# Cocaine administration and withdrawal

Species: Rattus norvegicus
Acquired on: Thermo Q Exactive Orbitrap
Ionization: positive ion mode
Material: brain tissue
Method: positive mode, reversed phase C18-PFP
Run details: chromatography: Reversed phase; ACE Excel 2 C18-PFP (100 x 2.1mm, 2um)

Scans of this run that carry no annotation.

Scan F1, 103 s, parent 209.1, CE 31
strong (>30%): 192.1
weak (<5%): 94.1 163.2

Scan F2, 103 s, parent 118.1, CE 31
strong (>30%): 72.1

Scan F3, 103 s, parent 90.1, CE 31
strong (>30%): 61.5 62.1 72.1
medium (5-30%): 71.3 73.2 90.1
weak (<5%): 54.8 60.4

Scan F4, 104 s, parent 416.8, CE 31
strong (>30%): 209.1
medium (5-30%): 192.2 398.0 399.0 400.2
weak (<5%): 146.2 328.2 334.8 337.7 355.1 357.3 384.9 388.9 408.3

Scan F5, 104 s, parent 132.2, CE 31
strong (>30%): 86.1

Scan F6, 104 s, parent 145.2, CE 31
strong (>30%): 85.1 127.0
medium (5-30%): 86.1
weak (<5%): 99.1 103.1

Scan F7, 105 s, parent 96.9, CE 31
strong (>30%): 69.2 79.2
medium (5-30%): 55.3 67.0 97.1
weak (<5%): 77.2

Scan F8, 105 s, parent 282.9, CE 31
strong (>30%): 137.1
weak (<5%): 264.1 265.2

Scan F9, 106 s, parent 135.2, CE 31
strong (>30%): 89.1
weak (<5%): 93.2 107.2 117.2

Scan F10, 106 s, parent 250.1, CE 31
strong (>30%): 136.1
weak (<5%): 137.1 232.0

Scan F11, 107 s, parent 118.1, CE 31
strong (>30%): 72.1

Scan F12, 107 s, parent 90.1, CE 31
strong (>30%): 61.9 72.1
medium (5-30%): 61.0 73.2
weak (<5%): 58.3 90.2

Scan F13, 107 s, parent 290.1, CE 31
strong (>30%): 272.1
weak (<5%): 120.1 171.1

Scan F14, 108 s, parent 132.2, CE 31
strong (>30%): 86.1

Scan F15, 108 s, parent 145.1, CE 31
strong (>30%): 85.1 127.1
medium (5-30%): 86.1 99.1 103.1
weak (<5%): 98.1

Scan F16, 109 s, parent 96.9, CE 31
strong (>30%): 55.2 69.2 79.1
medium (5-30%): 68.3 97.0
weak (<5%): 67.4 88.1

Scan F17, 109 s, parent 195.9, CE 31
strong (>30%): 138.2 164.0
medium (5-30%): 89.1 133.1 151.1 154.2 177.1 178.0
weak (<5%): 70.2 137.2 153.2 168.2 179.1 186.5

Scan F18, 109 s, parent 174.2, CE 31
strong (>30%): 128.2
medium (5-30%): 127.2
weak (<5%): 126.4 129.2 156.1 157.1

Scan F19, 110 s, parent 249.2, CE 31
strong (>30%): 137.1 178.2
medium (5-30%): 81.1 85.1 95.1 109.1 113.1 122.2 138.2 176.2 179.2 221.2 223.2 249.2

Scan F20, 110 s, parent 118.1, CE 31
strong (>30%): 72.1

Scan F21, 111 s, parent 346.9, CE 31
strong (>30%): 174.2
weak (<5%): 128.3

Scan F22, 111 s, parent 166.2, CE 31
strong (>30%): 120.1
weak (<5%): 121.2 149.0

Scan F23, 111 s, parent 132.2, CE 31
strong (>30%): 86.1
weak (<5%): 103.1 104.2

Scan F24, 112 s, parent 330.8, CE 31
strong (>30%): 166.1
medium (5-30%): 120.1

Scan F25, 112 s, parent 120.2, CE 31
strong (>30%): 93.3 103.1 120.2
medium (5-30%): 72.0 73.2 74.2 102.3

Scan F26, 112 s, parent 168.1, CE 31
strong (>30%): 121.1
medium (5-30%): 120.2
weak (<5%): 122.1 149.2 150.1

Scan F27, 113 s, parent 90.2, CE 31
strong (>30%): 61.5 62.1 72.1
medium (5-30%): 60.9 73.2 90.1
weak (<5%): 57.2 60.0

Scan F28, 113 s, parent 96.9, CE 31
strong (>30%): 69.2 79.2
medium (5-30%): 55.0 67.0 97.0
weak (<5%): 70.2

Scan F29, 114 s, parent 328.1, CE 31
strong (>30%): 310.2

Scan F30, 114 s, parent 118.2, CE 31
strong (>30%): 72.1

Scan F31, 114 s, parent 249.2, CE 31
strong (>30%): 137.1 178.1
medium (5-30%): 81.1 85.1 95.1 109.2 113.1 121.2 122.2 138.3 176.1 179.2 221.2 249.2

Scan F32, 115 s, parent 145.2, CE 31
strong (>30%): 85.1 127.0
medium (5-30%): 86.1
weak (<5%): 99.1 103.1

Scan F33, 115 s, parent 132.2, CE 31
strong (>30%): 86.1

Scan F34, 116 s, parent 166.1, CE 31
strong (>30%): 120.1
weak (<5%): 133.0 148.2 149.1

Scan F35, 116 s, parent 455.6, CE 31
strong (>30%): 157.1 185.1 265.3 271.3 437.1 442.3 445.7
medium (5-30%): 156.1 293.1 337.8 373.8 409.5 412.8 421.0

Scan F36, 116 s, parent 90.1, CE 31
strong (>30%): 61.3 62.0 72.1
medium (5-30%): 59.6 73.1 90.2
weak (<5%): 57.7

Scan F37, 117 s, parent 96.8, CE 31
strong (>30%): 55.2 68.9 79.2
medium (5-30%): 67.2 82.4

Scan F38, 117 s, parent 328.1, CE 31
strong (>30%): 310.2

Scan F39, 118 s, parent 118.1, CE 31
strong (>30%): 72.1

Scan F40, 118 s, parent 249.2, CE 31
strong (>30%): 137.2 178.2
medium (5-30%): 81.1 85.1 95.1 113.2 122.1 138.1 153.1 176.2 179.1 193.2 221.2 249.2

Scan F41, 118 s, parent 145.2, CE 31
strong (>30%): 85.1 127.1
medium (5-30%): 86.1
weak (<5%): 98.2 99.2 103.1

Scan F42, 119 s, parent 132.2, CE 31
strong (>30%): 86.1

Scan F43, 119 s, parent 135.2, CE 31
strong (>30%): 89.1
weak (<5%): 86.1 107.1 117.2

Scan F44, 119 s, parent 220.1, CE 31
strong (>30%): 90.1 202.2
medium (5-30%): 184.1
weak (<5%): 72.1 116.1 174.1

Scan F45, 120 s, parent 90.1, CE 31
strong (>30%): 61.9 72.2
medium (5-30%): 60.9 90.1
weak (<5%): 60.2 73.1

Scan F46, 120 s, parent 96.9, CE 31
strong (>30%): 69.1 79.1
medium (5-30%): 55.2 66.9 96.9
weak (<5%): 70.1 78.5

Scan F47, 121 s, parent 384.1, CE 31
strong (>30%): 252.1
medium (5-30%): 253.2

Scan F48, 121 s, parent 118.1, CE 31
strong (>30%): 72.1

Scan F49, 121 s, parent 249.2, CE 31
strong (>30%): 137.1 178.2
medium (5-30%): 81.2 85.1 95.2 113.2 121.1 122.2 138.2 176.1 179.2 220.2 221.1 249.2

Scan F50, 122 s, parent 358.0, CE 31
strong (>30%): 196.1
weak (<5%): 137.1 154.2 311.1 329.1 340.2 341.2

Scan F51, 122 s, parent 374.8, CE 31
strong (>30%): 340.2 357.2 358.0
medium (5-30%): 272.3 356.2
weak (<5%): 242.2 273.2 274.3 289.2 300.1 301.2 314.3 319.4 365.4

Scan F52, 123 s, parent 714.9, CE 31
strong (>30%): 357.5 358.1
medium (5-30%): 519.9 552.1 553.1 596.5 691.0 695.5 697.5 701.2
weak (<5%): 535.4 630.9 688.7 696.5

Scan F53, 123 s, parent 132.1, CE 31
strong (>30%): 86.1

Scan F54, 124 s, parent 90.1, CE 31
strong (>30%): 62.1 72.1
medium (5-30%): 61.3 90.2
weak (<5%): 57.1 58.2 59.0 73.1

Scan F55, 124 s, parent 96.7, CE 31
strong (>30%): 69.1 79.1
medium (5-30%): 55.2 68.1
weak (<5%): 78.0 80.2 82.0

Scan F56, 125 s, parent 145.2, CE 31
strong (>30%): 85.1 127.1
medium (5-30%): 86.1 103.1
weak (<5%): 99.1

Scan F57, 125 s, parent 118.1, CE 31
strong (>30%): 72.1

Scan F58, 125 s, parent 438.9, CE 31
strong (>30%): 223.1
medium (5-30%): 152.2 224.2
weak (<5%): 135.0 153.2 176.1 188.2 194.2 355.8 360.7 369.7 410.3 421.2

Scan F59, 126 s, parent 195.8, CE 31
strong (>30%): 163.9
medium (5-30%): 70.1 133.2 138.2 151.1 154.2 177.1 178.1
weak (<5%): 58.1 89.2 121.0 137.1 153.1 179.2

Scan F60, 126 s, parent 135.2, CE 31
strong (>30%): 89.2
weak (<5%): 107.1
